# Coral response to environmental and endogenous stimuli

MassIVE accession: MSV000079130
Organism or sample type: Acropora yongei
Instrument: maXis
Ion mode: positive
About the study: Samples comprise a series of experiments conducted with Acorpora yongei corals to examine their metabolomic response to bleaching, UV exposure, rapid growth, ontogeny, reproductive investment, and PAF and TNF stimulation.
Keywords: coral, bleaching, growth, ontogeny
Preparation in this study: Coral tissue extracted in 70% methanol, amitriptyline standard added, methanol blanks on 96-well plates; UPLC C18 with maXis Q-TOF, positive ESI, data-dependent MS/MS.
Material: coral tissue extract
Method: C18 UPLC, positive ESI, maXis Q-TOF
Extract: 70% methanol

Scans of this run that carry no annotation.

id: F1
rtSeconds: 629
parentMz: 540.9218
peakList:
  123.040: 97
  132.991: 87
  135.003: 181
  158.964: 123
  200.954: 1000
  226.954: 234
  242.933: 127
  268.932: 83
  268.968: 83
  270.982: 139
  293.152: 123
  311.139: 103
  314.885: 129
  317.139: 103
  330.872: 83
  473.378: 101
  503.410: 93
  539.189: 91

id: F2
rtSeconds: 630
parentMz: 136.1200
peakList:
  91.054: 45
  104.050: 50
  106.064: 296
  107.071: 53
  120.080: 519
  121.089: 1000
  122.093: 180
  134.096: 181

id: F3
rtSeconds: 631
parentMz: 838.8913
peakList:
  134.998: 103
  158.968: 111
  160.970: 98
  226.951: 1000
  270.977: 109
  294.937: 124
  362.929: 717
  363.926: 169
  430.915: 585
  431.915: 130
  432.911: 120
  439.870: 116
  472.895: 154
  477.042: 101
  498.905: 375
  502.899: 103
  566.894: 146
  775.838: 99

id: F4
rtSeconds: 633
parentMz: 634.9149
peakList:
  129.991: 44
  158.963: 307
  226.952: 1000
  227.957: 110
  243.209: 46
  288.152: 54
  294.939: 61
  362.929: 91
  430.930: 51
  433.081: 58
  435.308: 46
  479.048: 42
  496.302: 57
  505.894: 43
  567.488: 50
  569.389: 50
  632.541: 41

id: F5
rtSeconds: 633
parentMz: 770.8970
peakList:
  129.986: 69
  158.962: 75
  226.950: 1000
  226.994: 67
  242.924: 75
  294.940: 221
  295.936: 92
  296.999: 78
  362.933: 492
  363.929: 100
  430.915: 345
  431.919: 72
  469.927: 82
  485.420: 69
  498.895: 118
  540.898: 78
  659.796: 73
  768.478: 85

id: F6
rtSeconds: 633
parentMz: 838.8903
peakList:
  158.966: 95
  200.949: 166
  226.953: 1000
  270.970: 83
  294.936: 134
  295.957: 111
  362.788: 136
  362.930: 665
  363.935: 95
  378.934: 108
  430.916: 762
  431.922: 164
  472.933: 118
  498.907: 203
  634.901: 85
  648.481: 85
  665.498: 83
  770.869: 90

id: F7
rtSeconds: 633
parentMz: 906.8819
peakList:
  90.978: 156
  149.957: 170
  158.968: 190
  226.953: 889
  227.954: 224
  242.929: 142
  270.980: 145
  294.941: 176
  358.156: 170
  362.927: 835
  408.889: 136
  430.914: 883
  498.904: 1000
  499.906: 199
  566.897: 406
  567.890: 185
  634.883: 202
  738.277: 142

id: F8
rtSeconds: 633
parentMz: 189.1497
peakList:
  106.906: 111
  118.055: 139
  134.097: 1000
  135.099: 153
  136.029: 88
  147.107: 120
  149.122: 606
  158.097: 104
  159.090: 194
  160.105: 62
  163.124: 107
  173.109: 123
  174.134: 90
  175.134: 90

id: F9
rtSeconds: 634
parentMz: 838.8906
peakList:
  158.965: 234
  226.951: 956
  265.965: 112
  290.851: 100
  294.938: 388
  323.165: 114
  330.244: 95
  362.928: 963
  379.167: 95
  430.916: 1000
  434.834: 108
  498.900: 394
  500.907: 131
  567.893: 147
  579.901: 95
  613.807: 98
  622.892: 104
  702.866: 218

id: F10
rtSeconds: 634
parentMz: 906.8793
peakList:
  200.958: 172
  226.953: 649
  294.940: 169
  347.895: 184
  362.933: 758
  394.890: 154
  430.918: 1000
  431.919: 160
  447.898: 154
  453.286: 193
  498.901: 604
  500.893: 169
  566.884: 522
  567.830: 148
  634.884: 257
  634.975: 190
  671.307: 151
  702.889: 230

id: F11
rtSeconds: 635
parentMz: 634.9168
peakList:
  123.041: 77
  144.926: 46
  158.965: 204
  226.952: 1000
  240.970: 43
  294.941: 185
  362.926: 150
  366.902: 51
  609.416: 48
  631.467: 59

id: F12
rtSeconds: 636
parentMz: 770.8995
peakList:
  90.980: 98
  109.025: 113
  158.963: 140
  226.953: 1000
  227.007: 113
  227.956: 173
  228.959: 115
  294.939: 229
  295.947: 98
  321.918: 113
  362.929: 771
  363.929: 193
  365.135: 96
  430.917: 236
  434.880: 92
  498.901: 178
  541.000: 103
  566.894: 180

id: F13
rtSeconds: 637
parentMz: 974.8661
peakList:
  216.926: 122
  226.948: 1000
  294.937: 170
  336.927: 129
  359.274: 139
  362.929: 447
  430.913: 498
  431.916: 148
  432.913: 158
  472.907: 153
  498.903: 285
  536.922: 127
  566.886: 172
  608.870: 122
  634.869: 292
  698.843: 120
  702.856: 163
  847.016: 120

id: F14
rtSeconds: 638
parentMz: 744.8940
peakList:
  158.967: 196
  200.954: 344
  226.953: 1000
  242.929: 234
  271.018: 206
  336.920: 258
  362.922: 192
  404.917: 705
  406.921: 175
  430.909: 344
  472.899: 928
  474.927: 175
  540.867: 247
  540.895: 247
  608.879: 320
  609.886: 182
  629.322: 268
  742.324: 182

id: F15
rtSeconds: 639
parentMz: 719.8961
peakList:
  158.964: 493
  200.954: 243
  226.953: 1000
  232.918: 191
  242.936: 267
  243.934: 219
  244.979: 208
  307.205: 191
  309.021: 212
  310.929: 205
  336.920: 215
  362.930: 319
  379.916: 260
  381.303: 240
  390.262: 201
  570.885: 222
  598.871: 208
  718.214: 205

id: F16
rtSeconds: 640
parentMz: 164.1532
peakList:
  93.057: 57
  106.068: 66
  107.070: 116
  107.089: 72
  117.054: 67
  119.078: 79
  120.080: 276
  120.961: 65
  121.087: 118
  126.964: 70
  134.096: 525
  135.103: 1000
  136.107: 197
  146.083: 59
  147.097: 64
  148.113: 339
  149.122: 245
  150.120: 74

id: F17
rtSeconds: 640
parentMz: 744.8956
peakList:
  135.002: 184
  158.962: 215
  226.949: 1000
  233.120: 191
  243.929: 225
  265.968: 263
  270.967: 181
  294.938: 314
  336.928: 389
  350.279: 218
  404.920: 642
  421.941: 160
  446.902: 232
  469.945: 167
  472.906: 577
  540.883: 225
  578.842: 160
  609.464: 167

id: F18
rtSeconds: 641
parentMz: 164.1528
peakList:
  117.060: 54
  117.076: 62
  120.080: 217
  121.089: 174
  122.092: 76
  131.075: 66
  133.080: 53
  134.096: 658
  135.104: 1000
  136.108: 160
  136.129: 57
  138.093: 60
  146.097: 70
  148.088: 47
  148.112: 103
  149.080: 49
  149.121: 179
  150.119: 71

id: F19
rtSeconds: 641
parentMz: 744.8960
peakList:
  158.966: 139
  200.948: 178
  226.954: 646
  265.957: 238
  268.942: 153
  336.925: 283
  404.916: 312
  405.917: 142
  407.287: 159
  469.916: 159
  472.904: 1000
  474.941: 221
  498.897: 164
  540.896: 348
  542.841: 150
  555.315: 147
  586.873: 142
  742.671: 201

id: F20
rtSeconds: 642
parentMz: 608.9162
peakList:
  119.088: 78
  158.963: 82
  179.065: 113
  197.977: 78
  200.952: 1000
  226.951: 305
  227.963: 101
  265.952: 96
  270.978: 92
  271.050: 80
  298.928: 91
  303.882: 117
  311.290: 117
  336.919: 174
  385.206: 91
  394.879: 101
  530.850: 78
  538.827: 89

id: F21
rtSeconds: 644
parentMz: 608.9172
peakList:
  107.970: 96
  153.051: 124
  158.967: 85
  181.083: 85
  197.978: 94
  200.953: 1000
  202.966: 110
  226.955: 127
  247.229: 110
  265.963: 132
  268.942: 97
  281.785: 76
  311.139: 76
  336.925: 176
  362.921: 124
  404.934: 85
  606.304: 85
  606.426: 104

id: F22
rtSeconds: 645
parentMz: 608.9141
peakList:
  129.986: 126
  135.001: 145
  158.964: 95
  171.101: 87
  178.093: 92
  200.953: 1000
  201.952: 86
  202.954: 106
  226.954: 271
  265.961: 86
  270.981: 168
  280.204: 97
  336.929: 274
  336.966: 90
  381.301: 89
  385.201: 104
  404.918: 90
  547.415: 100

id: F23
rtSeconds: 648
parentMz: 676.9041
peakList:
  129.986: 211
  134.997: 109
  158.965: 265
  165.083: 109
  200.952: 1000
  226.954: 284
  249.146: 109
  265.961: 215
  312.938: 102
  335.015: 131
  336.926: 413
  404.909: 286
  436.864: 111
  447.899: 121
  472.897: 161
  572.826: 111
  578.307: 109
  599.538: 109

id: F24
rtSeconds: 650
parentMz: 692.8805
peakList:
  158.962: 233
  172.959: 169
  193.039: 145
  200.953: 462
  216.922: 295
  218.914: 126
  226.950: 1000
  265.954: 136
  273.070: 133
  281.007: 141
  336.929: 133
  352.899: 162
  354.896: 186
  426.848: 129
  431.904: 143
  473.410: 174
  568.364: 129
  691.156: 141

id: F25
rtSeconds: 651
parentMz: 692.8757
peakList:
  158.960: 421
  200.953: 358
  216.917: 415
  219.136: 185
  226.952: 1000
  243.939: 173
  245.121: 176
  265.962: 294
  284.985: 185
  286.900: 161
  336.925: 291
  352.890: 318
  353.917: 260
  354.912: 382
  362.929: 173
  404.913: 164
  420.892: 179
  430.906: 182

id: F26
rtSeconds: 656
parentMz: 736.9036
peakList:
  158.970: 136
  170.026: 162
  200.957: 151
  226.951: 1000
  242.924: 131
  243.940: 223
  294.937: 112
  327.902: 109
  332.030: 123
  332.255: 125
  362.926: 315
  363.935: 120
  381.293: 123
  430.915: 453
  566.894: 147
  666.412: 147
  671.781: 118
  702.859: 114

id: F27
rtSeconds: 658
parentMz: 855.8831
peakList:
  106.950: 185
  135.005: 163
  158.963: 337
  226.953: 1000
  294.940: 163
  296.991: 163
  311.935: 219
  362.927: 180
  430.923: 382
  446.897: 219
  447.903: 275
  498.909: 194
  515.885: 166
  515.914: 183
  516.927: 177
  582.880: 259
  583.114: 166
  583.883: 183

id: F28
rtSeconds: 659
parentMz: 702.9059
peakList:
  158.965: 146
  159.971: 44
  226.951: 1000
  227.958: 72
  228.954: 40
  294.937: 126
  362.928: 403
  363.925: 125
  402.945: 40
  430.923: 76
  432.905: 40
  452.869: 41
  498.853: 47
  544.897: 53
  582.888: 51
  699.659: 40

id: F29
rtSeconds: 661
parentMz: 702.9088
peakList:
  158.964: 134
  226.951: 1000
  227.950: 104
  228.957: 63
  294.937: 92
  362.926: 173
  363.951: 48
  430.912: 109

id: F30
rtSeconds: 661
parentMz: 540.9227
peakList:
  129.986: 142
  135.002: 220
  140.029: 101
  158.963: 169
  198.978: 138
  200.952: 1000
  211.126: 128
  218.929: 147
  221.114: 101
  226.955: 329
  231.987: 114
  265.960: 101
  270.985: 116
  315.040: 128
  336.934: 109
  362.931: 104
  443.801: 123
  517.316: 111

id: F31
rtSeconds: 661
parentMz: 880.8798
peakList:
  174.941: 132
  226.949: 1000
  352.903: 130
  362.928: 184
  369.133: 137
  369.952: 145
  404.911: 260
  430.914: 277
  447.898: 194
  472.908: 196
  474.928: 135
  490.870: 152
  540.892: 130
  541.923: 206
  608.877: 272
  703.876: 142
  743.469: 142
  744.853: 137

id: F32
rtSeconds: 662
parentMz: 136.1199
peakList:
  93.065: 46
  94.062: 47
  104.054: 45
  106.065: 343
  107.069: 60
  108.081: 44
  115.055: 42
  118.061: 68
  119.076: 107
  120.081: 512
  121.088: 1000
  122.092: 181
  123.103: 43
  134.096: 220

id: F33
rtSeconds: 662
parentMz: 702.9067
peakList:
  158.965: 121
  226.952: 1000
  226.991: 45
  257.941: 45
  294.941: 116
  295.940: 79
  362.926: 363
  430.914: 153
  431.930: 46
  450.992: 45
  498.909: 60
  529.479: 47
  699.977: 46

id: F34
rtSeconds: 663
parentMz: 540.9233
peakList:
  135.001: 135
  200.951: 750
  226.950: 421
  265.961: 224
  268.957: 138
  270.980: 168
  276.935: 171
  291.163: 162
  325.071: 138
  331.138: 168
  336.923: 1000
  338.992: 138
  351.181: 150
  430.909: 194
  467.368: 168
  495.004: 191
  498.908: 138
  539.283: 221

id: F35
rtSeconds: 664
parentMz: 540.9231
peakList:
  129.986: 190
  132.987: 105
  135.002: 188
  140.955: 100
  199.983: 90
  200.951: 1000
  205.044: 102
  216.927: 90
  226.950: 504
  270.979: 192
  294.942: 82
  309.104: 105
  362.304: 125
  378.931: 113
  441.267: 147
  451.886: 90
  499.007: 84
  538.388: 105

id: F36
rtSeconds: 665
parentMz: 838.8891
peakList:
  158.963: 158
  226.951: 979
  227.967: 115
  242.923: 103
  280.901: 107
  294.945: 166
  308.006: 103
  310.929: 103
  362.926: 853
  362.982: 134
  422.878: 107
  427.228: 107
  430.915: 1000
  438.911: 113
  498.902: 338
  566.889: 122
  588.839: 120
  834.589: 101

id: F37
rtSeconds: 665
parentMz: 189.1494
peakList:
  134.096: 708
  134.119: 132
  135.103: 135
  145.084: 243
  146.095: 126
  148.120: 148
  149.121: 1000
  159.090: 209
  160.115: 138
  161.122: 132
  172.113: 108
  173.112: 151
  174.110: 372
  174.128: 188

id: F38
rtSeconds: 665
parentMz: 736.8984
peakList:
  158.966: 316
  226.951: 1000
  265.958: 168
  327.897: 193
  336.918: 294
  362.925: 190
  394.881: 187
  405.932: 196
  417.868: 168
  430.924: 215
  448.806: 168
  477.368: 180
  489.894: 177
  498.909: 424
  529.214: 222
  532.015: 187
  634.891: 247
  635.883: 177

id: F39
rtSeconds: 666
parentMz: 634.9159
peakList:
  158.963: 414
  197.980: 46
  226.950: 1000
  227.954: 150
  228.954: 65
  294.935: 126
  295.295: 47
  295.938: 48
  361.900: 41
  363.934: 44
  407.238: 41
  434.896: 64
  528.945: 42
  631.516: 52
  632.566: 40

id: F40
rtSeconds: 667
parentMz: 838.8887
peakList:
  107.963: 106
  158.964: 172
  216.928: 108
  226.951: 1000
  294.935: 363
  352.904: 109
  362.924: 573
  364.922: 111
  365.125: 126
  430.914: 931
  431.926: 261
  448.928: 104
  498.901: 425
  499.904: 100
  566.896: 130
  568.889: 102
  702.848: 175
  770.859: 122

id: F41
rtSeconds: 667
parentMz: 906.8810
peakList:
  158.964: 97
  226.952: 519
  270.972: 96
  294.939: 136
  345.174: 106
  362.927: 860
  363.932: 149
  364.939: 106
  430.915: 1000
  454.882: 113
  498.899: 696
  499.904: 101
  540.899: 131
  566.885: 161
  601.835: 112
  634.876: 115
  635.871: 177
  702.864: 96

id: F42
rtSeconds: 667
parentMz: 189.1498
peakList:
  106.065: 117
  115.053: 155
  119.057: 136
  134.094: 1000
  135.095: 108
  145.083: 155
  146.084: 110
  148.110: 77
  149.120: 575
  159.076: 75
  160.092: 127
  161.900: 56
  174.124: 117
  175.091: 82

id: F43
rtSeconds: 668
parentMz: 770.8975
peakList:
  158.963: 49
  226.214: 44
  226.774: 66
  226.950: 1000
  227.961: 51
  294.932: 209
  353.902: 57
  354.887: 44
  362.927: 520
  363.930: 49
  381.372: 47
  430.912: 410
  431.920: 85
  462.870: 45
  498.897: 67
  699.413: 46
  709.810: 46
  725.527: 53

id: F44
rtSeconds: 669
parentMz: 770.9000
peakList:
  158.964: 143
  200.953: 90
  226.950: 1000
  227.951: 209
  294.938: 131
  337.159: 78
  362.923: 709
  363.928: 162
  364.928: 78
  430.805: 84
  430.909: 653
  431.926: 140
  437.895: 85
  498.902: 88
  566.879: 84
  610.887: 85
  633.465: 91
  635.013: 81

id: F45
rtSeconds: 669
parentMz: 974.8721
peakList:
  158.960: 274
  200.959: 185
  226.949: 1000
  228.959: 169
  309.997: 198
  362.923: 462
  367.073: 156
  430.910: 815
  431.920: 210
  471.931: 159
  498.898: 803
  566.891: 914
  634.873: 373
  698.807: 172
  702.856: 325
  704.912: 162
  773.593: 204
  838.851: 162

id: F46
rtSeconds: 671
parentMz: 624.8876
peakList:
  129.066: 186
  200.950: 289
  201.959: 193
  209.083: 261
  216.921: 292
  217.928: 158
  218.919: 230
  219.925: 224
  226.951: 1000
  227.951: 158
  264.919: 149
  312.297: 155
  333.185: 165
  340.354: 242
  352.895: 146
  420.880: 155
  559.514: 171
  608.865: 183

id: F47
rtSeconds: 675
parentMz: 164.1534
peakList:
  93.049: 57
  93.066: 67
  104.060: 45
  105.055: 56
  107.069: 94
  108.072: 67
  120.078: 309
  121.085: 106
  122.093: 68
  126.960: 53
  134.096: 813
  135.103: 1000
  136.111: 117
  138.090: 58
  146.090: 68
  148.112: 364
  149.117: 157
  150.118: 65

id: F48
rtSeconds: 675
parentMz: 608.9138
peakList:
  132.958: 65
  132.984: 79
  158.962: 83
  162.998: 73
  197.975: 80
  200.950: 1000
  201.950: 111
  226.949: 178
  242.933: 69
  253.129: 67
  255.229: 86
  265.961: 131
  270.969: 88
  336.925: 185
  337.145: 68
  379.911: 68
  404.916: 98
  542.842: 86

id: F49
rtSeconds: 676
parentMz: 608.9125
peakList:
  151.130: 119
  158.963: 284
  200.951: 1000
  201.001: 190
  217.118: 138
  221.966: 115
  226.953: 434
  249.149: 122
  268.965: 140
  270.979: 138
  336.924: 202
  337.936: 117
  362.921: 128
  370.188: 142
  471.287: 170
  569.376: 147
  605.446: 119
  607.392: 122

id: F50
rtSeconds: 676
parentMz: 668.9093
peakList:
  158.963: 349
  175.952: 230
  226.953: 1000
  242.921: 227
  253.107: 286
  277.175: 208
  323.917: 230
  328.911: 216
  336.939: 442
  362.929: 617
  400.219: 216
  430.913: 260
  447.901: 238
  451.885: 212
  462.874: 212
  464.902: 201
  465.209: 227
  666.709: 208

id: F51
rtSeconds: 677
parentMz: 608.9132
peakList:
  129.986: 128
  134.984: 125
  158.964: 243
  176.045: 125
  197.969: 133
  200.952: 1000
  204.966: 130
  226.950: 261
  243.940: 123
  268.947: 140
  270.134: 128
  270.980: 258
  336.925: 193
  337.925: 130
  362.923: 123
  368.185: 135
  378.920: 138
  393.291: 140

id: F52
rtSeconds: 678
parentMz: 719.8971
peakList:
  108.949: 155
  216.925: 214
  226.950: 1000
  243.940: 239
  265.958: 239
  296.949: 166
  311.925: 228
  343.000: 143
  362.921: 250
  404.921: 143
  446.866: 146
  448.403: 157
  472.899: 233
  515.904: 171
  556.867: 185
  610.852: 194
  651.552: 166
  718.347: 149

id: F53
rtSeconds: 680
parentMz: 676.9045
peakList:
  173.076: 194
  183.055: 188
  200.951: 366
  226.948: 583
  269.993: 172
  319.911: 175
  336.141: 159
  336.927: 1000
  338.920: 185
  354.895: 188
  362.924: 376
  404.912: 742
  405.933: 178
  430.921: 341
  472.904: 793
  474.914: 198
  582.910: 153
  608.885: 172

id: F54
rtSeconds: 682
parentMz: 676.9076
peakList:
  158.964: 142
  175.956: 170
  200.951: 267
  226.951: 317
  270.974: 142
  336.926: 1000
  362.928: 165
  401.932: 140
  404.913: 541
  406.911: 155
  408.972: 178
  447.911: 162
  470.935: 160
  472.906: 434
  474.946: 277
  540.893: 216
  582.864: 142
  597.805: 155

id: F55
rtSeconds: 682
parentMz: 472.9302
peakList:
  129.984: 132
  135.003: 398
  200.952: 1000
  200.980: 140
  201.946: 178
  226.948: 243
  251.123: 152
  265.954: 143
  266.974: 123
  267.967: 129
  270.982: 251
  336.920: 155
  339.137: 137
  405.121: 161
  405.270: 137
  466.106: 137
  470.258: 146
  471.321: 251

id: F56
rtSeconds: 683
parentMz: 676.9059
peakList:
  158.964: 189
  200.952: 1000
  217.924: 122
  226.954: 388
  231.091: 124
  265.958: 180
  267.017: 117
  269.001: 136
  270.979: 130
  277.933: 109
  310.926: 107
  311.010: 111
  316.187: 117
  336.932: 551
  396.909: 143
  404.919: 197
  438.915: 134
  515.902: 113

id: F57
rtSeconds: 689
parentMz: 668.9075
peakList:
  158.962: 393
  191.026: 157
  200.953: 173
  226.952: 1000
  228.957: 180
  231.930: 163
  283.269: 190
  295.940: 163
  312.292: 210
  326.889: 170
  350.945: 197
  352.842: 177
  362.929: 767
  367.164: 160
  429.324: 193
  430.917: 580
  599.579: 150
  667.382: 180

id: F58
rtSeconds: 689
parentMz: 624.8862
peakList:
  158.961: 432
  168.009: 173
  198.957: 164
  200.953: 343
  216.924: 420
  223.096: 176
  226.953: 1000
  265.134: 198
  269.027: 198
  354.897: 312
  362.927: 182
  379.251: 170
  410.919: 176
  434.890: 164
  502.898: 235
  578.712: 210
  605.804: 191
  622.553: 170

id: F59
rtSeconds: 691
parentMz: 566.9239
peakList:
  158.963: 624
  226.952: 1000
  227.959: 115

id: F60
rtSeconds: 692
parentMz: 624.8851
peakList:
  95.088: 194
  129.989: 151
  158.964: 312
  159.967: 170
  193.089: 161
  200.963: 176
  216.919: 312
  218.920: 218
  226.950: 1000
  269.103: 151
  274.876: 155
  284.908: 161
  294.939: 194
  336.932: 394
  357.143: 185
  391.169: 176
  472.902: 151
  623.379: 158
